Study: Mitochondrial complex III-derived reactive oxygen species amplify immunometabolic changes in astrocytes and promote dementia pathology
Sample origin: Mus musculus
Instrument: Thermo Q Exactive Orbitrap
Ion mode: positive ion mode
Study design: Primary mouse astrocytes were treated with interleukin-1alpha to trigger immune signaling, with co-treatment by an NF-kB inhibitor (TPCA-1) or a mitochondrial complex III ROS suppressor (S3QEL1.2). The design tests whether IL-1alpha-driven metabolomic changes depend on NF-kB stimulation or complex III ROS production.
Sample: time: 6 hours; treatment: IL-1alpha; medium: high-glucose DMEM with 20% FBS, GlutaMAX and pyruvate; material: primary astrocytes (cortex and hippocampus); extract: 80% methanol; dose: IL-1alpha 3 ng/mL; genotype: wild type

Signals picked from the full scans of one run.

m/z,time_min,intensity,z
237.063,8.54,3.2e4,-
225.038,8.56,1.6e5,-
309.041,8.56,1.5e5,1
142.035,8.56,1.4e5,-
165.045,8.56,1.2e5,-
168.025,8.56,6.0e4,-
269.010,8.56,5.4e4,-
226.021,8.56,3.9e4,-
254.068,8.56,3.7e4,-
244.033,8.56,3.4e4,-
201.072,8.56,3.0e4,-
275.048,8.58,8.8e4,-
307.029,8.58,5.7e4,-
316.025,8.58,5.0e4,-
141.051,8.58,5.0e4,-
280.138,8.58,4.7e4,-
433.009,8.58,4.4e4,-
281.031,8.58,3.7e4,-
434.006,8.58,3.3e4,-
317.084,8.58,3.1e4,-
327.007,8.58,3.1e4,-
311.020,8.60,1.6e5,1
350.017,8.60,1.2e5,1
165.056,8.60,9.9e4,-
312.999,8.60,6.1e4,-
308.007,8.60,5.2e4,-
373.321,8.60,3.6e4,-
268.032,8.60,3.5e4,-
449.023,8.60,3.0e4,-
208.025,8.62,1.2e5,-
432.008,8.62,7.4e4,-
98.071,8.62,3.9e4,-
165.001,8.62,3.5e4,-
306.028,8.64,1.9e5,-
348.038,8.64,1.9e5,1
224.042,8.64,1.4e5,-
225.020,8.64,1.3e5,-
329.006,8.64,1.0e5,-
207.027,8.64,9.5e4,-
389.015,8.64,8.5e4,1
308.025,8.64,6.0e4,-
182.032,8.64,5.9e4,-
264.017,8.64,5.1e4,-
312.111,8.64,3.2e4,-
199.041,8.66,1.0e5,-
288.029,8.66,5.8e4,-
330.973,8.66,4.7e4,-
324.026,8.66,4.6e4,-
269.028,8.66,3.9e4,-
303.007,8.66,3.1e4,-
201.039,8.66,3.1e4,-
263.027,8.68,1.7e5,1
262.977,8.68,5.3e4,-
347.005,8.68,5.1e4,-
196.097,8.68,5.0e4,-
385.994,8.68,3.7e4,-
282.015,8.68,3.1e4,-
369.212,8.71,1.5e5,1
155.045,8.71,1.3e5,-
243.983,8.71,9.0e4,-
165.045,8.71,9.0e4,-
128.953,8.71,7.0e4,-
181.031,8.71,6.0e4,-
227.018,8.71,3.5e4,-
146.081,8.73,1.8e5,-
189.123,8.73,1.5e5,-
260.196,8.73,9.8e4,-
222.001,8.73,4.9e4,-
152.082,8.73,4.4e4,-
172.060,8.75,7.5e4,-
182.048,8.79,3.4e5,1
104.102,8.79,2.3e5,-
211.068,8.79,2.1e5,-
130.050,8.79,1.5e5,-
163.109,8.79,1.1e5,-
301.016,8.79,8.1e4,-
450.057,8.79,5.9e4,-
147.076,8.79,3.7e4,-
134.081,8.81,1.7e5,-
184.094,8.81,7.2e4,-
171.076,8.81,5.6e4,-
126.091,8.81,4.4e4,-
384.080,8.81,4.2e4,-
188.070,8.81,4.1e4,-
227.076,8.81,3.9e4,-
106.045,8.81,3.6e4,-
326.056,8.81,3.4e4,-
79.021,8.83,4.0e5,-
285.042,8.83,3.6e5,1
327.079,8.83,2.4e5,-
126.021,8.83,1.3e5,-
125.025,8.83,1.2e5,-
342.043,8.83,1.1e5,-
427.054,8.83,1.1e5,1
368.056,8.83,8.8e4,-
390.036,8.83,6.6e4,-
367.045,8.83,5.9e4,-
260.073,8.83,4.1e4,-
257.124,8.83,3.7e4,-
406.095,8.85,6.8e4,-
116.143,8.85,6.4e4,-
236.037,8.85,5.6e4,-
329.077,8.85,4.5e4,-
343.053,8.85,3.6e4,-
148.060,8.85,3.1e4,-
304.087,8.87,3.7e5,1
148.114,8.87,1.9e5,-
142.050,8.87,4.3e4,-
218.027,8.87,4.1e4,-
504.071,8.87,3.4e4,-
156.138,8.87,3.1e4,-
196.003,8.89,2.2e5,-
197.000,8.89,1.6e5,-
309.059,8.89,1.5e5,-
286.053,8.89,1.3e5,1
466.116,8.89,1.0e5,-
388.057,8.89,1.0e5,-
386.077,8.89,8.4e4,-
526.124,8.89,8.0e4,-
266.035,8.89,6.9e4,-
182.069,8.89,5.8e4,-
528.103,8.89,5.7e4,-
147.117,8.89,5.0e4,-
328.081,8.89,4.9e4,-
323.081,8.89,4.5e4,-
396.097,8.89,4.2e4,2
278.035,8.89,4.0e4,-
529.102,8.89,3.5e4,-
530.102,8.89,3.5e4,-
465.093,8.89,3.4e4,-
112.062,8.89,3.4e4,-
350.092,8.89,3.3e4,-
426.150,8.89,3.2e4,-
221.185,8.91,3.0e5,-
207.206,8.91,2.2e5,-
264.071,8.91,1.9e5,-
182.072,8.91,1.5e5,-
226.045,8.91,1.2e5,-
444.134,8.91,6.8e4,-
116.107,8.91,6.5e4,-
587.169,8.91,6.5e4,-
484.114,8.91,4.3e4,-
649.154,8.91,3.9e4,-
228.072,8.91,3.6e4,-
286.103,8.91,3.6e4,-
383.102,8.91,3.5e4,-
119.049,8.93,3.9e5,1
147.044,8.93,3.3e5,-
223.107,8.93,2.8e5,-
164.067,8.93,2.5e5,-
565.187,8.93,2.3e5,1
118.065,8.93,2.2e5,-
270.202,8.93,2.1e5,-
445.145,8.93,1.1e5,-
482.090,8.93,9.8e4,-
123.040,8.93,9.7e4,-
647.176,8.93,8.3e4,1
261.144,8.95,3.0e5,1
324.092,8.95,7.2e4,-
768.229,8.95,4.0e4,-
241.049,8.95,3.2e4,-
217.154,8.97,1.5e5,-
144.102,8.97,9.7e4,-
183.078,8.97,9.4e4,-
395.097,8.97,9.2e4,2
206.102,8.97,5.7e4,-
564.176,8.97,5.6e4,-
121.065,8.97,5.4e4,-
277.051,8.97,3.8e4,-
137.059,8.97,3.4e4,-
528.122,8.97,3.4e4,-
184.041,8.97,3.2e4,-
182.088,8.99,1.4e5,-
164.070,8.99,7.8e4,-
224.111,8.99,4.4e4,-
446.147,8.99,4.4e4,-
266.068,8.99,3.6e4,-
588.173,8.99,3.3e4,-
394.592,8.99,3.2e4,-
567.184,8.99,3.1e4,-
173.092,9.02,9.9e4,-
266.061,9.02,3.3e4,-
228.097,9.04,2.0e5,1
156.102,9.04,4.8e4,-
144.048,9.06,1.6e5,-
203.052,9.06,1.5e5,-
306.084,9.06,6.1e4,-
244.094,9.06,5.6e4,-
206.088,9.06,3.4e4,-
527.127,9.06,3.2e4,-
308.046,9.08,3.8e4,-
389.058,9.08,3.5e4,-
122.071,9.10,3.6e5,-
122.081,9.10,2.6e5,-
161.092,9.10,4.5e4,-
187.036,9.10,3.8e4,-
244.058,9.10,3.7e4,-
266.108,9.10,3.3e4,-
119.060,9.10,3.1e4,-
177.087,9.12,8.5e4,-
